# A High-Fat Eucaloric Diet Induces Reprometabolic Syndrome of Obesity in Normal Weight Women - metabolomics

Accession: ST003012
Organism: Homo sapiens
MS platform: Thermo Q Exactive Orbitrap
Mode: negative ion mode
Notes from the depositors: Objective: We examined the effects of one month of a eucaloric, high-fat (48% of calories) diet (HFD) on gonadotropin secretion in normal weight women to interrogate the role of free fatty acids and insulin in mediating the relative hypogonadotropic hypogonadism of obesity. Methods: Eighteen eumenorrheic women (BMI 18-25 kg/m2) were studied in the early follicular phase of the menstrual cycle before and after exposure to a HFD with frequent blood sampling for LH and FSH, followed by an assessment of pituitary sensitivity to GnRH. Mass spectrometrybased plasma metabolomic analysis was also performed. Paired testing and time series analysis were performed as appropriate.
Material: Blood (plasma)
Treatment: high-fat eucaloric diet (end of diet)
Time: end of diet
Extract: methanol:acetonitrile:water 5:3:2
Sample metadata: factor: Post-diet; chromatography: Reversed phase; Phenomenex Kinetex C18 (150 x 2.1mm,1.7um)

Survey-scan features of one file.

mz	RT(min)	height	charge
179.020	3.23	1.3e5	-
137.993	3.23	8.5e4	-
890.466	3.23	7.3e4	-
108.032	3.23	1.7e5	-
132.922	3.23	1.6e5	-
246.100	3.23	9.0e4	-
117.931	3.23	8.4e4	-
151.050	3.24	1.8e5	-
164.065	3.24	1.6e5	-
295.264	3.24	1.3e5	-
140.939	3.24	1.2e5	-
228.108	3.24	9.9e4	-
309.122	3.24	8.4e4	-
178.036	3.24	7.5e4	-
124.058	3.24	7.3e4	-
200.077	3.24	7.3e4	-
266.080	3.24	6.9e4	-
76.986	3.25	1.0e5	-
181.036	3.25	9.0e4	-
129.032	3.26	1.4e5	-
284.127	3.26	1.1e5	-
207.042	3.26	1.1e5	-
109.022	3.26	9.9e4	-
214.037	3.26	9.8e4	-
107.995	3.26	9.2e4	-
117.008	3.26	8.5e4	-
207.088	3.26	8.4e4	-
105.032	3.26	8.4e4	-
162.049	3.26	7.8e4	-
238.110	3.26	7.3e4	-
105.027	3.26	7.2e4	-
66.016	3.26	7.8e4	-
96.044	3.26	7.3e4	-
106.069	3.27	1.5e5	-
106.051	3.27	1.0e5	-
176.065	3.27	7.2e4	-
169.015	3.28	1.2e5	-
175.081	3.28	6.3e4	-
142.015	3.28	2.6e5	-
114.008	3.28	1.9e5	-
174.030	3.28	8.3e4	-
657.334	3.29	5.4e4	-
598.370	3.30	6.9e4	-
284.127	3.30	8.1e4	-
92.013	3.31	7.8e4	-
309.122	3.31	6.8e4	-
107.995	3.33	1.1e5	-
149.035	3.33	1.0e5	-
83.000	3.33	9.3e4	-
137.993	3.33	8.6e4	-
94.011	3.33	8.1e4	-
190.062	3.33	7.4e4	-
231.063	3.33	6.3e4	-
201.041	3.33	9.8e4	-
105.032	3.33	8.8e4	-
214.037	3.33	8.1e4	-
145.998	3.33	5.8e4	-
890.465	3.34	9.2e4	-
280.095	3.34	8.5e4	-
294.111	3.34	8.3e4	-
152.082	3.34	7.9e4	-
104.011	3.34	7.3e4	-
144.922	3.34	7.1e4	-
259.095	3.35	8.7e4	-
192.088	3.35	8.3e4	-
129.032	3.35	8.4e4	-
118.015	3.35	7.9e4	-
206.068	3.36	8.3e4	-
114.030	3.36	7.1e4	-
197.046	3.36	6.8e4	-
105.027	3.36	6.1e4	-
114.008	3.37	1.8e5	-
162.049	3.37	8.2e4	-
106.046	3.38	1.5e5	-
137.054	3.38	1.0e5	-
211.081	3.38	9.6e4	-
583.257	3.38	9.2e4	-
266.080	3.38	7.1e4	-
285.083	3.38	6.7e4	-
100.039	3.38	1.6e5	-
106.010	3.38	1.4e5	-
217.073	3.38	8.4e4	-
117.931	3.39	5.9e4	-
245.116	3.40	9.1e4	-
116.893	3.40	7.1e4	-
189.097	3.40	5.9e4	-
228.100	3.40	3.8e5	-
242.116	3.40	3.3e5	-
359.149	3.40	1.2e5	-
334.154	3.40	1.2e5	-
330.122	3.40	1.0e5	-
294.111	3.40	1.0e5	-
269.127	3.40	9.5e4	-
217.120	3.40	9.2e4	-
282.148	3.40	9.0e4	-
213.097	3.40	8.5e4	-
261.090	3.40	7.6e4	-
254.080	3.41	9.9e4	-
106.070	3.41	9.2e4	-
135.970	3.41	7.7e4	-
217.048	3.41	7.6e4	-
147.075	3.41	7.2e4	-
114.008	3.42	2.1e5	-
92.013	3.45	7.6e4	-
268.132	3.46	2.7e5	-
344.138	3.46	1.4e5	-
309.122	3.46	9.7e4	-
228.108	3.46	9.0e4	-
788.524	3.46	8.9e4	-
347.149	3.46	8.5e4	-
144.922	3.46	8.1e4	-
304.107	3.46	7.3e4	-
230.068	3.46	1.1e5	-
110.023	3.47	1.0e5	-
129.031	3.47	9.9e4	-
137.054	3.47	9.3e4	-
158.059	3.47	7.5e4	-
77.013	3.48	2.3e5	-
106.016	3.48	1.2e5	-
81.008	3.48	1.1e5	-
133.027	3.48	1.1e5	-
220.047	3.48	1.1e5	-
82.003	3.48	8.9e4	-
178.025	3.48	7.7e4	-
379.252	3.48	2.0e5	-
185.066	3.48	1.4e5	-
280.096	3.48	1.2e5	-
83.000	3.48	1.0e5	-
144.039	3.48	9.1e4	-
185.070	3.48	8.9e4	-
284.127	3.48	8.5e4	-
147.049	3.48	7.9e4	-
150.017	3.48	7.4e4	-
613.560	3.49	2.4e5	-
160.034	3.49	9.1e4	-
105.027	3.49	8.8e4	-
159.041	3.49	8.2e4	-
67.029	3.50	3.8e5	-
236.094	3.50	1.6e5	-
179.093	3.50	1.0e5	-
178.073	3.50	8.7e4	-
87.007	3.50	8.0e4	-
129.031	3.51	1.1e5	-
162.086	3.51	9.9e4	-
166.015	3.51	9.0e4	-
114.008	3.51	2.4e5	-
146.010	3.51	8.5e4	-
137.082	3.53	1.7e5	-
306.122	3.53	1.7e5	-
256.132	3.53	1.1e5	-
359.149	3.53	1.0e5	-
111.055	3.53	8.1e4	-
331.143	3.54	1.1e5	-
269.127	3.54	1.0e5	-
149.054	3.54	8.8e4	-
358.154	3.54	7.5e4	-
334.154	3.55	1.0e5	-
122.022	3.56	1.0e5	-
112.050	3.56	8.3e4	-
109.022	3.56	1.8e5	-
207.042	3.56	1.7e5	-
145.027	3.56	1.4e5	-
210.042	3.56	1.4e5	-
129.032	3.56	1.4e5	-
266.080	3.56	1.3e5	-
156.038	3.56	1.2e5	-
99.006	3.56	1.2e5	-
211.081	3.56	1.2e5	-
112.003	3.56	1.1e5	-
228.108	3.56	1.1e5	-
127.050	3.56	8.8e4	-
114.008	3.57	3.1e5	-
115.029	3.57	3.0e5	-
144.039	3.57	1.0e5	-
137.054	3.57	1.0e5	-
166.015	3.57	1.0e5	-
185.070	3.58	8.6e4	-
295.143	3.58	1.5e5	-
227.032	3.58	9.9e4	-
149.054	3.59	1.1e5	-
169.039	3.59	1.7e5	-
185.034	3.59	1.1e5	-
169.015	3.60	1.6e5	-
129.032	3.60	1.5e5	-
238.048	3.60	1.4e5	-
105.008	3.60	1.4e5	-
196.026	3.60	1.3e5	-
228.052	3.60	1.2e5	-
222.053	3.60	1.2e5	-
158.059	3.60	1.1e5	-
158.022	3.60	9.0e4	-
159.999	3.60	2.1e5	-
187.049	3.60	1.2e5	-
135.970	3.60	9.6e4	-
220.047	3.61	2.0e5	-
218.032	3.61	1.4e5	-
161.033	3.61	1.3e5	-
162.017	3.61	1.1e5	-
254.080	3.61	1.8e5	-
191.020	3.61	1.4e5	-
119.007	3.61	1.3e5	-
245.043	3.61	1.2e5	-
206.068	3.61	1.0e5	-
189.028	3.61	9.6e4	-
106.010	3.62	1.8e5	-
108.046	3.62	1.3e5	-
238.110	3.62	1.2e5	-
129.031	3.62	1.1e5	-
232.084	3.62	9.2e4	-
792.548	3.62	9.0e4	-
209.058	3.63	3.7e5	-
79.029	3.63	3.5e5	-
145.038	3.63	1.8e5	-
135.038	3.63	1.7e5	-
171.050	3.63	1.4e5	-
149.035	3.63	1.4e5	-
172.038	3.63	1.3e5	-
197.046	3.63	1.2e5	-
149.022	3.63	1.0e5	-
122.022	3.63	1.0e5	-
112.003	3.63	9.0e4	-
93.027	3.63	2.1e5	-
72.992	3.63	2.1e5	-
131.009	3.64	2.2e5	-
105.032	3.64	1.8e5	-
172.051	3.64	1.5e5	-
173.010	3.64	1.2e5	-
213.078	3.64	1.1e5	-
137.054	3.64	1.0e5	-
117.008	3.64	1.0e5	-
71.012	3.64	9.8e4	-
135.042	3.64	9.3e4	-
162.086	3.64	8.3e4	-
164.065	3.64	1.1e5	-
66.016	3.65	1.0e5	-
222.078	3.66	3.2e5	-
253.121	3.66	2.6e5	-
267.111	3.66	2.6e5	-
235.074	3.66	2.5e5	-
307.143	3.66	2.4e5	-
277.096	3.66	2.4e5	-
205.966	3.66	2.3e5	-
303.112	3.66	2.3e5	-
317.127	3.66	2.0e5	-
282.111	3.66	1.9e5	-
110.071	3.66	1.9e5	-
318.122	3.66	1.9e5	-
268.096	3.66	1.7e5	-
236.094	3.66	1.6e5	-
320.138	3.66	1.5e5	-
190.109	3.66	1.2e5	-
305.127	3.67	3.8e5	-
214.084	3.67	3.8e5	-
224.094	3.67	3.7e5	-
215.105	3.67	3.7e5	-
96.019	3.67	3.6e5	-
253.096	3.67	3.1e5	-
181.051	3.67	3.0e5	-
249.089	3.67	2.8e5	-
332.138	3.67	2.6e5	-
280.132	3.67	2.5e5	-
182.950	3.67	2.4e5	-
239.069	3.67	2.4e5	-
276.100	3.67	2.3e5	-
208.062	3.67	2.3e5	-
262.085	3.67	2.2e5	-
180.041	3.67	2.1e5	-
106.045	3.67	2.1e5	-
195.067	3.67	2.0e5	-
253.085	3.67	2.0e5	-
290.116	3.67	2.0e5	-
203.057	3.67	2.0e5	-
292.132	3.67	2.0e5	-
281.127	3.67	1.9e5	-
139.014	3.67	1.9e5	-
137.993	3.67	1.9e5	-
199.062	3.67	1.9e5	-
226.073	3.67	1.9e5	-
236.069	3.67	1.9e5	-
134.046	3.67	1.9e5	-
229.121	3.67	1.8e5	-
194.046	3.67	1.8e5	-
221.058	3.67	1.8e5	-
319.143	3.67	1.8e5	-
263.105	3.67	1.7e5	-
344.138	3.67	1.5e5	-
265.121	3.67	1.5e5	-
125.009	3.67	1.5e5	-
154.040	3.67	1.5e5	-
248.069	3.67	1.5e5	-
180.031	3.67	1.4e5	-
201.097	3.67	1.4e5	-
334.154	3.67	1.4e5	-
280.095	3.67	1.4e5	-
270.111	3.67	1.4e5	-
230.068	3.67	1.4e5	-
346.154	3.67	1.3e5	-
296.127	3.67	1.2e5	-
289.096	3.67	1.2e5	-
242.105	3.67	1.2e5	-
151.014	3.67	1.2e5	-
178.073	3.67	1.1e5	-
330.123	3.67	1.1e5	-
75.007	3.67	3.7e5	-
179.057	3.67	3.2e5	-
141.029	3.67	2.5e5	-
224.069	3.67	2.2e5	-
112.014	3.67	2.0e5	-
140.024	3.67	2.0e5	-
114.030	3.67	1.8e5	-
176.046	3.67	1.5e5	-
100.022	3.67	1.2e5	-
178.025	3.67	1.1e5	-
184.026	3.69	3.8e5	-
229.048	3.69	3.8e5	-
162.030	3.69	3.8e5	-
179.020	3.69	3.7e5	-
201.052	3.69	3.6e5	-
195.042	3.69	3.6e5	-
121.003	3.69	3.6e5	-
123.006	3.69	3.4e5	-
188.021	3.69	3.3e5	-
183.042	3.69	3.2e5	-
137.034	3.69	3.0e5	-
187.037	3.69	3.0e5	-
127.014	3.69	3.0e5	-
137.009	3.69	2.9e5	-
165.004	3.69	2.9e5	-
160.014	3.69	2.9e5	-
206.031	3.69	2.9e5	-
216.052	3.69	2.7e5	-
112.998	3.69	2.7e5	-
79.016	3.69	2.7e5	-
128.012	3.69	2.5e5	-
192.052	3.69	2.5e5	-
129.019	3.69	2.5e5	-
154.025	3.69	2.5e5	-
166.025	3.69	2.4e5	-
181.036	3.69	2.4e5	-
100.014	3.69	2.4e5	-
99.990	3.69	2.4e5	-
173.033	3.69	2.4e5	-
158.010	3.69	2.3e5	-
211.037	3.69	2.3e5	-
187.025	3.69	2.2e5	-
168.999	3.69	2.1e5	-
164.033	3.69	2.1e5	-
132.007	3.69	2.0e5	-
193.036	3.69	2.0e5	-
100.003	3.69	1.9e5	-
252.064	3.69	1.9e5	-
231.063	3.69	1.9e5	-
105.019	3.69	1.9e5	-
183.015	3.69	1.9e5	-
218.068	3.69	1.8e5	-
142.025	3.69	1.8e5	-
217.048	3.69	1.8e5	-
164.009	3.69	1.8e5	-
109.014	3.69	1.7e5	-
148.038	3.69	1.7e5	-
200.021	3.69	1.7e5	-
137.022	3.69	1.7e5	-
189.052	3.69	1.7e5	-
173.010	3.69	1.7e5	-
178.036	3.69	1.6e5	-
150.017	3.69	1.6e5	-
187.049	3.69	1.5e5	-
191.020	3.69	1.5e5	-
150.041	3.69	1.5e5	-
210.053	3.69	1.5e5	-
201.041	3.69	1.4e5	-
129.032	3.69	1.4e5	-
218.032	3.69	1.3e5	-
205.036	3.69	1.3e5	-
237.053	3.69	1.3e5	-
206.068	3.69	1.1e5	-
68.000	3.69	1.1e5	-
224.057	3.69	1.0e5	-
189.041	3.70	3.8e5	-
227.068	3.70	3.7e5	-
176.057	3.70	3.7e5	-
185.046	3.70	3.3e5	-
215.032	3.70	3.1e5	-
124.998	3.70	2.9e5	-
171.041	3.70	2.9e5	-
152.046	3.70	2.8e5	-
215.068	3.70	2.8e5	-
212.057	3.70	2.7e5	-
152.009	3.70	2.7e5	-
225.053	3.70	2.6e5	-
214.037	3.70	2.5e5	-
160.038	3.70	2.5e5	-
119.048	3.70	2.3e5	-
192.016	3.70	2.0e5	-
164.057	3.70	1.9e5	-
243.064	3.70	1.8e5	-
240.064	3.70	1.7e5	-
238.048	3.70	1.6e5	-
241.048	3.70	1.5e5	-
203.068	3.70	1.5e5	-
